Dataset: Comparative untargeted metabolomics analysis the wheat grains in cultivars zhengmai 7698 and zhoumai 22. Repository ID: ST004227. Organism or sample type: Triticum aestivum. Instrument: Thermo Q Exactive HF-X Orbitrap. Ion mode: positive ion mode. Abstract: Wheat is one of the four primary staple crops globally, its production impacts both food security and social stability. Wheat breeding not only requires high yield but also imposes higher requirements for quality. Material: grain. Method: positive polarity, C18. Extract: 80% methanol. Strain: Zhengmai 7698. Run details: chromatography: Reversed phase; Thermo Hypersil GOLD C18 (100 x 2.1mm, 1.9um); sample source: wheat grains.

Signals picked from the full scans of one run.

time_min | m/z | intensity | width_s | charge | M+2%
1.23 | 837.596 | 4.1e6 | 2 | - | -
1.23 | 201.016 | 4.1e6 | 4 | - | -
1.23 | 1048.498 | 3.8e6 | 2 | - | -
1.23 | 630.690 | 3.4e6 | 2 | - | -
1.23 | 946.565 | 3.4e6 | 2 | - | -
1.24 | 628.779 | 1.6e7 | 2 | - | -
1.24 | 418.954 | 9.3e6 | 2 | - | -
1.24 | 334.992 | 7.2e6 | 3 | - | -
1.24 | 549.003 | 6.7e6 | 2 | - | -
1.24 | 235.057 | 4.2e6 | 3 | - | -
1.24 | 586.876 | 4.1e6 | 2 | - | -
1.24 | 670.838 | 3.8e6 | 2 | - | -
1.25 | 376.895 | 2.5e7 | 2 | - | -
1.25 | 460.857 | 1.5e7 | 2 | - | -
1.25 | 280.819 | 1.2e7 | 2 | - | -
1.25 | 410.986 | 1.2e7 | 4 | 1 | 18
1.25 | 532.703 | 9.4e6 | 2 | - | -
1.25 | 534.700 | 7.4e6 | 2 | - | -
1.25 | 282.816 | 6.7e6 | 2 | - | -
1.25 | 448.741 | 4.8e6 | 2 | - | -
1.25 | 181.962 | 4.1e6 | 2 | - | -
1.25 | 449.068 | 3.6e6 | 2 | - | -
1.25 | 528.844 | 3.6e6 | 3 | - | -
1.26 | 372.236 | 1.3e7 | 2 | - | -
1.26 | 452.915 | 1.1e7 | 2 | - | -
1.26 | 363.008 | 7.2e6 | 2 | - | -
1.26 | 454.912 | 6.2e6 | 2 | - | -
1.26 | 411.099 | 5.1e6 | 3 | 1 | -
1.26 | 259.985 | 5.0e6 | 3 | - | -
1.26 | 194.033 | 3.4e6 | 5 | - | -
1.27 | 154.134 | 2.6e7 | 2 | - | -
1.27 | 212.852 | 2.1e7 | 3 | - | -
1.27 | 192.999 | 1.6e7 | 4 | - | -
1.27 | 114.893 | 1.3e7 | 3 | - | -
1.27 | 282.905 | 1.3e7 | 2 | - | -
1.27 | 110.072 | 1.3e7 | 3 | - | -
1.27 | 217.155 | 1.3e7 | 2 | - | -
1.27 | 158.093 | 1.1e7 | 3 | - | -
1.27 | 551.089 | 1.1e7 | 3 | 1 | -
1.27 | 130.098 | 1.1e7 | 3 | - | -
1.27 | 247.913 | 9.8e6 | 3 | - | -
1.27 | 246.181 | 9.2e6 | 3 | - | -
1.27 | 116.071 | 8.5e6 | 3 | - | -
1.27 | 170.093 | 8.0e6 | 3 | - | -
1.27 | 284.903 | 7.2e6 | 2 | - | -
1.27 | 513.123 | 7.0e6 | 4 | 1 | -
1.27 | 176.116 | 6.6e6 | 3 | - | -
1.27 | 356.838 | 6.3e6 | 2 | - | -
1.27 | 528.945 | 5.4e6 | 2 | - | -
1.27 | 325.040 | 5.1e6 | 3 | - | -
1.27 | 530.942 | 5.1e6 | 2 | - | -
1.27 | 417.922 | 4.8e6 | 3 | - | -
1.27 | 439.039 | 4.6e6 | 3 | - | -
1.27 | 497.144 | 4.5e6 | 3 | 1 | -
1.27 | 214.850 | 4.5e6 | 3 | - | -
1.27 | 427.076 | 4.3e6 | 5 | - | -
1.27 | 418.156 | 4.1e6 | 3 | - | -
1.27 | 358.185 | 3.9e6 | 3 | - | -
1.27 | 287.084 | 3.6e6 | 2 | - | -
1.27 | 321.845 | 3.3e6 | 2 | - | -
1.28 | 266.160 | 2.3e7 | 2 | 1 | -
1.28 | 373.030 | 1.2e7 | 4 | 1 | -
1.28 | 174.896 | 1.2e7 | 3 | - | -
1.28 | 155.043 | 1.1e7 | 5 | - | -
1.28 | 517.012 | 1.0e7 | 3 | 1 | 15
1.28 | 209.957 | 9.3e6 | 3 | - | -
1.28 | 291.975 | 9.1e6 | 3 | - | -
1.28 | 723.196 | 7.9e6 | 4 | 1 | 15
1.28 | 379.966 | 6.8e6 | 3 | - | -
1.28 | 344.906 | 5.7e6 | 3 | - | -
1.28 | 152.071 | 5.2e6 | 2 | - | -
1.28 | 169.097 | 4.8e6 | 2 | - | -
1.28 | 395.059 | 4.1e6 | 4 | - | -
1.28 | 392.039 | 4.1e6 | 3 | - | -
1.28 | 552.072 | 3.3e6 | 3 | - | -
1.28 | 356.989 | 3.3e6 | 3 | - | -
1.28 | 303.061 | 3.3e6 | 3 | - | -
1.29 | 127.039 | 2.0e7 | 2 | - | -
1.29 | 148.060 | 1.2e7 | 2 | - | -
1.29 | 254.019 | 1.0e7 | 3 | - | -
1.29 | 185.032 | 6.6e6 | 3 | - | -
1.29 | 461.046 | 6.0e6 | 4 | - | -
1.29 | 707.222 | 3.6e6 | 5 | - | -
1.29 | 222.988 | 3.5e6 | 3 | - | -
1.30 | 476.161 | 1.7e7 | 3 | 1 | -
1.30 | 216.063 | 1.1e7 | 4 | - | -
1.30 | 335.074 | 6.5e6 | 5 | - | -
1.30 | 322.970 | 6.1e6 | 3 | - | -
1.30 | 293.027 | 3.6e6 | 4 | - | -
1.31 | 432.171 | 2.3e7 | 3 | 1 | -
1.31 | 285.014 | 1.0e7 | 3 | - | -
1.31 | 293.084 | 7.0e6 | 4 | - | -
1.31 | 277.140 | 5.9e6 | 4 | - | -
1.31 | 367.140 | 5.3e6 | 3 | - | -
1.31 | 181.071 | 5.0e6 | 4 | - | -
1.31 | 206.055 | 4.1e6 | 4 | - | -
1.31 | 281.063 | 3.8e6 | 3 | - | -
1.31 | 189.135 | 2.6e7 | 3 | - | -
1.31 | 279.048 | 1.9e7 | 3 | 1 | -
1.31 | 441.177 | 1.5e7 | 3 | - | -
